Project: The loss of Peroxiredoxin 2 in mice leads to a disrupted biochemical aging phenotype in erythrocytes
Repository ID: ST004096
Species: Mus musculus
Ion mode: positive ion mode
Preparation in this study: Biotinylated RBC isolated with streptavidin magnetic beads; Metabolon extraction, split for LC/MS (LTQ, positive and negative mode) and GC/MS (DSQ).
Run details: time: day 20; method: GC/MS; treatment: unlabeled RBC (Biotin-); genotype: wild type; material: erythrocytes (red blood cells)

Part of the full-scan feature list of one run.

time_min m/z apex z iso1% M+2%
5.98 66.1 3.2e5 - - -
6.13 100.1 1.1e6 1 6 -
6.15 170.2 4.5e5 1 18 -
6.19 298.1 8.9e6 - - -
6.19 210.2 1.0e6 - - -
6.19 312.4 8.7e5 - - -
6.19 206.1 8.0e5 - - -
6.19 311.4 3.5e5 - - -
6.20 299.1 1.2e8 1 22 12
6.20 73.0 4.2e7 1 8 7
6.20 314.1 1.3e7 1 27 14
6.20 133.0 8.4e6 1 17 -
6.20 283.1 7.3e6 1 28 17
6.20 297.4 6.9e6 - - -
6.20 211.1 6.7e6 1 14 8
6.20 207.1 6.5e6 1 26 20
6.20 193.1 4.6e6 1 20 20
6.20 147.1 4.5e6 1 15 11
6.20 191.1 3.9e6 - - -
6.20 91.1 3.8e6 - - -
6.20 72.0 3.3e6 - - -
6.20 296.4 2.9e6 - - -
6.20 225.1 2.8e6 1 19 29
6.20 92.1 2.6e6 1 8 2
6.20 135.0 2.5e6 1 16 -
6.20 313.3 2.2e6 - - -
6.20 131.1 2.1e6 - - -
6.20 115.0 1.6e6 - - -
6.20 205.1 1.5e6 - - -
6.20 59.1 1.5e6 - - -
6.20 189.1 1.4e6 - - -
6.20 295.5 1.4e6 - - -
6.20 181.0 1.4e6 1 13 -
6.20 119.0 1.3e6 - - -
6.20 192.1 1.2e6 - - -
6.20 132.1 1.1e6 - - -
6.20 103.0 9.5e5 - - -
6.20 294.4 9.4e5 - - -
6.20 303.1 9.2e5 1 21 9
6.20 71.2 9.1e5 - - -
6.20 137.0 9.0e5 1 15 17
6.20 269.1 9.0e5 1 23 12
6.20 190.2 8.7e5 - - -
6.20 105.0 8.6e5 - - -
6.20 121.0 8.4e5 1 14 -
6.20 151.0 7.8e5 1 20 15
6.20 221.2 7.4e5 - - -
6.20 162.2 7.3e5 - - -
6.20 177.0 6.5e5 - - -
6.20 282.2 6.5e5 - - -
6.20 183.0 5.7e5 1 14 10
6.20 146.0 5.7e5 - - -
6.20 179.0 5.7e5 - - -
6.20 165.0 4.7e5 - - -
6.20 61.1 4.6e5 - - -
6.20 57.1 4.6e5 - - -
6.20 163.1 4.3e5 - - -
6.20 281.4 4.2e5 - - -
6.20 70.1 4.2e5 - - -
6.20 267.1 4.2e5 - - -
6.20 167.0 4.0e5 1 16 19
6.20 292.5 3.9e5 - - -
6.20 116.1 3.7e5 - - -
6.20 130.2 3.7e5 - - -
6.20 224.0 3.6e5 - - -
6.20 90.0 3.6e5 - - -
6.20 118.1 3.6e5 - - -
6.20 89.1 3.5e5 - - -
6.20 104.2 3.3e5 - - -
6.20 222.2 3.2e5 - - -
6.20 255.1 3.2e5 1 15 15
6.20 253.1 3.1e5 - - -
6.20 78.1 2.9e5 - - -
6.20 180.1 2.9e5 - - -
6.20 296.8 3.1e6 - - -
6.20 295.9 1.8e6 - - -
6.20 77.1 1.1e6 - - -
6.20 117.0 1.0e6 - - -
6.20 293.3 5.4e5 - - -
6.20 65.1 4.6e5 - - -
6.20 58.1 4.5e5 - - -
6.20 204.6 3.2e5 - - -
6.22 127.1 3.9e5 - - -
6.23 170.2 5.7e5 1 21 8
6.42 73.0 2.0e6 - - -
6.42 77.1 2.9e5 - - -
6.43 142.1 1.7e6 1 15 9
6.46 112.1 1.1e6 1 9 -
6.46 224.2 6.2e5 1 6 -
6.46 98.1 4.3e5 1 13 -
6.46 56.1 4.1e5 - - -
6.46 341.0 4.7e5 - - -
6.50 174.2 5.5e5 1 6 11
6.76 73.0 3.7e6 1 8 -
6.76 207.1 2.3e6 - - -
6.77 295.2 4.3e5 - - -
6.78 208.1 4.8e5 - - -
6.78 75.0 3.2e5 - - -
6.78 209.1 3.0e5 - - -
6.91 217.3 3.7e5 - - -
6.91 73.0 3.2e6 1 11 14
6.91 204.2 2.9e6 1 20 9
6.91 218.1 1.8e6 1 21 8
6.91 147.1 9.0e5 1 13 10
6.91 100.1 3.7e5 - - -
6.91 72.1 3.0e5 - - -
6.91 188.2 3.0e5 - - -
6.92 241.1 2.0e6 1 24 10
6.92 256.2 3.3e5 - - -
7.04 72.1 3.7e5 - - -
7.04 216.2 3.2e5 1 17 11
7.10 112.1 7.4e5 1 12 -
7.10 96.1 3.0e5 - - -
7.11 73.0 1.8e6 1 13 12
7.11 218.2 7.7e5 - - -
7.11 219.2 6.2e5 1 21 21
7.12 117.1 4.3e5 1 11 16
7.12 86.2 4.1e5 1 12 -
7.41 126.1 1.5e6 1 11 -
7.75 71.1 3.5e5 - - -
7.75 72.1 3.0e5 - - -
7.76 281.1 4.1e5 1 31 18
7.83 91.1 3.9e6 - - -
7.83 92.1 3.3e6 1 9 1
7.83 281.1 1.1e6 - - -
7.83 190.2 9.2e5 1 24 7
7.83 57.1 6.6e5 1 6 9
7.83 133.1 3.6e5 - - -
7.83 77.0 3.4e5 - - -
7.83 90.2 3.1e5 - - -
7.84 73.0 2.1e6 1 11 -
7.84 147.1 1.1e6 1 17 8
7.84 207.1 5.9e5 - - -
7.84 282.2 4.0e5 - - -
7.89 73.0 1.5e6 1 12 19
7.89 147.1 8.4e5 - - -
7.89 72.3 3.0e5 - - -
8.08 196.2 7.5e6 1 15 4
8.08 73.0 3.5e6 1 9 10
8.08 147.1 8.1e5 - - -
8.08 270.2 4.2e5 1 18 5
8.08 194.4 3.6e5 - - -
8.08 195.4 9.1e5 - - -
8.08 77.0 4.5e5 1 11 7
8.13 73.0 3.4e6 1 10 13
8.13 232.2 2.7e6 1 28 10
8.13 100.1 6.5e5 1 14 6
8.13 218.2 5.5e5 - - -
8.13 202.1 2.9e5 1 19 23
8.13 231.2 2.9e5 - - -
8.13 72.0 3.0e5 - - -
8.15 156.1 3.8e6 1 15 4
8.15 73.1 2.8e6 - - -
8.15 147.1 1.1e6 - - -
8.15 258.1 3.2e5 1 20 9
8.15 230.2 3.1e5 - - -
8.15 154.6 2.9e5 - - -
8.39 115.1 4.0e5 1 12 11
8.40 73.0 5.7e5 - - -
8.80 142.1 6.2e5 - - -
8.80 70.1 4.1e5 - - -
8.83 73.1 2.3e6 1 12 27
8.83 246.2 2.2e6 1 24 8
8.83 147.1 9.0e5 1 19 10
8.83 128.1 7.8e5 - - -
8.83 72.3 3.8e5 - - -
8.83 156.2 3.6e5 - - -
9.09 451.2 2.9e5 - - -
9.30 92.1 3.1e6 1 9 1
9.30 91.1 2.7e6 - - -
9.30 218.2 6.6e5 1 14 -
9.36 73.0 4.6e6 1 8 13
9.36 277.3 3.3e6 1 25 8
9.36 292.3 1.7e6 1 21 6
9.36 57.1 7.9e5 1 7 8
9.36 221.2 5.9e5 1 15 -
9.36 276.4 4.0e5 - - -
9.54 73.2 3.0e5 - - -
9.57 227.2 2.7e6 1 24 11
9.57 203.2 1.8e6 1 12 10
9.57 317.2 7.7e5 1 35 22
9.57 216.2 5.6e5 1 20 -
9.57 211.2 3.4e5 - - -
9.57 146.2 3.3e5 - - -
9.57 73.0 5.8e6 1 9 12
9.57 147.1 2.8e6 1 19 8
9.57 128.1 8.5e5 1 14 20
9.57 126.1 5.7e5 - - -
9.57 156.2 5.6e5 1 20 18
9.57 188.2 4.3e5 - - -
9.57 204.1 3.9e5 - - -
9.57 155.2 3.5e5 - - -
9.72 116.2 1.0e6 - - -
9.72 271.3 5.7e6 1 21 9
9.72 145.1 1.5e6 1 19 -
9.72 131.0 9.7e5 - - -
9.72 57.1 4.8e5 - - -
9.72 270.6 4.7e5 - - -
9.72 270.1 4.2e5 - - -
9.73 73.0 9.3e6 - - -
9.73 117.0 6.8e6 1 11 3
9.73 75.0 5.8e6 1 7 6
9.73 129.1 2.7e6 1 17 -
9.73 132.1 1.9e6 - - -
9.73 55.1 1.6e6 - - -
9.73 74.1 1.5e6 - - -
9.73 69.1 7.8e5 - - -
9.73 61.1 3.8e5 1 4 5
9.73 133.1 3.7e5 - - -
9.73 56.1 3.4e5 - - -
9.73 128.2 3.3e5 - - -
9.73 97.1 3.2e5 - - -
9.73 67.1 2.9e5 - - -
9.75 357.2 7.7e5 1 30 13
9.75 299.1 1.2e6 1 27 16
9.75 206.9 4.0e5 - - -
9.83 253.1 8.2e5 1 28 18
9.84 331.2 3.2e5 1 36 26
9.85 73.0 2.1e6 - - -
9.85 156.1 1.2e6 1 12 9
9.85 155.2 7.6e5 - - -
9.85 147.1 6.2e5 - - -
9.85 75.1 4.1e5 - - -
9.85 74.1 2.9e5 - - -
10.03 387.1 3.1e5 - - -
10.03 147.1 3.5e6 1 18 9
10.03 217.0 1.7e6 - - -
10.03 299.1 1.3e6 - - -
10.03 300.2 9.5e5 - - -
10.03 357.1 8.2e5 1 34 17
10.03 211.1 7.2e5 1 23 29
10.03 101.0 5.5e5 - - -
10.03 133.1 4.8e5 - - -
10.03 315.2 4.7e5 1 25 15
10.03 302.2 3.4e5 1 22 15
10.03 301.1 3.4e5 - - -
10.03 71.1 3.3e5 - - -
10.03 145.8 3.2e5 - - -
10.04 73.0 1.7e7 1 9 10
10.04 218.1 1.6e7 1 20 9
10.04 226.1 7.2e6 1 27 -
10.04 228.1 2.2e6 1 19 5
10.04 100.0 1.6e6 - - -
10.04 72.1 1.1e6 - - -
10.04 125.0 7.4e5 1 17 -
10.04 146.1 6.3e5 - - -
10.04 224.9 4.9e5 - - -
10.04 216.2 4.6e5 - - -
10.04 59.1 4.4e5 - - -
10.04 132.1 4.2e5 - - -
10.04 130.1 4.0e5 - - -
10.04 131.1 3.6e5 - - -
10.04 103.1 3.6e5 1 10 24
10.04 127.0 3.3e5 - - -
10.04 124.6 3.6e5 - - -
10.07 265.2 4.0e5 - - -
10.12 73.1 9.7e5 - - -
10.13 142.2 6.5e5 1 16 6
10.13 174.1 3.2e5 1 22 10
10.34 73.1 4.9e5 - - -
10.52 73.1 1.3e6 1 10 -
10.61 92.1 3.1e6 1 8 1
10.61 91.1 2.8e6 - - -
10.61 246.3 5.8e5 1 13 -
10.61 57.2 3.0e5 1 11 -
10.61 105.1 2.9e5 - - -
10.74 73.0 3.9e6 1 9 7
10.74 174.2 2.7e6 1 19 7
10.74 317.2 1.8e6 1 29 12
10.74 156.2 1.2e6 1 13 -
10.74 128.2 8.0e5 - - -
10.74 147.1 6.6e5 - - -
10.74 230.2 4.9e5 1 20 15
10.74 72.1 3.6e5 - - -
10.74 154.2 3.2e5 - - -
10.74 100.1 3.0e5 - - -
11.36 117.0 1.6e6 1 10 5
11.36 313.3 1.3e6 1 23 6
11.36 75.0 1.1e6 1 10 9
11.36 129.1 7.6e5 - - -
11.36 145.1 4.0e5 - - -
11.36 73.0 1.8e6 - - -
11.36 132.1 5.2e5 1 18 13
11.36 55.1 4.1e5 - - -
11.36 131.2 3.0e5 - - -
11.55 73.0 1.7e6 1 9 -
11.55 305.2 1.1e6 1 26 15
11.55 217.1 8.9e5 1 23 8
11.55 147.1 8.3e5 1 17 12
11.55 318.2 4.6e5 1 34 12
11.55 191.2 4.1e5 1 18 16
11.55 204.2 2.9e5 - - -
11.62 92.1 4.5e6 1 10 1
11.62 91.1 3.2e6 - - -
11.62 105.1 4.0e5 - - -
11.63 274.3 7.7e5 1 18 -
11.63 133.1 4.9e5 - - -
11.63 57.1 4.8e5 1 10 10
11.63 104.1 3.2e5 - - -
11.63 73.1 7.6e5 - - -
11.93 73.1 6.1e5 - - -
11.93 299.2 5.7e5 1 25 20
12.02 73.0 1.0e6 1 10 -
12.02 147.1 5.2e5 1 19 12
12.02 299.1 3.2e5 1 24 16
12.07 75.0 5.2e5 - - -
12.07 117.1 3.0e5 1 16 13
12.07 129.1 3.0e5 1 14 -
12.15 341.4 8.8e5 1 28 -
12.16 73.0 1.8e6 - - -
12.16 117.1 9.8e5 1 16 6
12.16 75.0 8.6e5 1 13 9
12.16 129.1 4.1e5 - - -
12.16 132.1 4.0e5 - - -
12.16 116.3 3.2e5 - - -
12.41 302.4 7.8e5 1 17 -
12.42 92.1 3.8e6 1 9 1
12.42 91.1 2.6e6 - - -
12.42 57.1 4.3e5 - - -
12.42 133.2 3.7e5 - - -
12.42 105.1 3.6e5 - - -
12.49 206.7 3.0e5 - - -
12.58 204.2 8.3e5 1 21 15
12.58 299.1 6.0e5 1 17 14
12.58 387.2 5.8e5 1 25 15
12.58 217.2 3.1e5 1 24 -
12.58 73.0 1.7e6 1 7 -
12.58 147.1 5.0e5 - - -
12.59 75.0 3.8e5 - - -
12.62 258.2 6.4e5 1 19 -
13.07 330.4 4.8e5 1 29 3
13.07 92.1 4.1e6 1 9 1
13.07 91.1 2.7e6 - - -
13.07 57.1 5.6e5 1 8 -
13.07 55.1 4.0e5 - - -
13.07 133.2 3.4e5 - - -
13.07 90.0 3.0e5 - - -
13.07 71.1 3.0e5 - - -
13.73 72.8 4.3e5 - - -
14.30 206.5 4.1e5 - - -
14.49 280.8 4.7e5 - - -
14.66 133.1 3.7e5 - - -
14.71 359.4 1.5e6 1 28 9
14.71 373.5 1.1e6 - - -
14.71 449.5 3.6e5 1 42 10
14.71 464.5 3.5e5 1 25 16
14.71 98.1 3.0e5 - - -
14.72 374.4 1.8e6 1 30 4
14.72 333.4 1.8e6 1 28 4
14.72 125.1 1.2e6 - - -
14.72 219.2 1.0e6 - - -
14.72 151.2 1.0e6 - - -
14.72 165.2 9.5e5 - - -
14.72 76.1 9.3e5 - - -
14.72 150.2 8.1e5 - - -
14.72 332.5 7.1e5 - - -
14.72 124.2 6.6e5 - - -
14.72 261.3 6.5e5 1 30 14
14.72 113.1 6.3e5 - - -
14.72 221.2 6.0e5 1 24 -
14.72 358.5 5.8e5 - - -
14.72 166.2 5.7e5 - - -
14.72 260.3 5.1e5 - - -
14.72 126.2 5.1e5 - - -
14.72 112.2 4.8e5 - - -
14.72 139.2 4.7e5 - - -
14.72 152.2 4.7e5 - - -
14.72 153.2 4.6e5 - - -
14.72 220.3 4.5e5 - - -
14.72 218.3 4.4e5 - - -
14.72 98.2 3.5e5 - - -
14.72 86.2 3.0e5 - - -
14.72 205.3 7.2e5 - - -
14.72 164.2 6.8e5 - - -
14.72 136.2 6.4e5 - - -
14.72 167.2 4.5e5 - - -
14.72 99.1 4.0e5 - - -
14.72 176.2 3.4e5 - - -
14.72 138.2 3.2e5 - - -
14.72 372.2 3.1e5 - - -
14.72 192.2 3.0e5 - - -
14.72 178.2 3.0e5 - - -
14.72 128.1 1.2e6 - - -
14.72 327.2 8.7e5 - - -
14.72 127.2 7.6e5 - - -
14.72 326.4 7.5e5 - - -
14.72 367.2 7.1e5 - - -
14.72 110.1 6.5e5 - - -
14.72 325.2 4.5e5 - - -
14.72 209.1 4.1e5 - - -
14.72 204.2 4.0e5 - - -
14.72 457.4 3.1e5 - - -
14.73 129.0 1.9e7 1 17 21
14.73 73.0 1.2e7 1 12 -
14.73 329.4 1.1e7 1 24 4
14.73 368.4 7.2e6 1 27 5
14.73 75.0 6.9e6 - - -
14.73 95.1 6.0e6 1 13 27
14.73 121.1 5.3e6 - - -
14.73 119.1 5.2e6 - - -
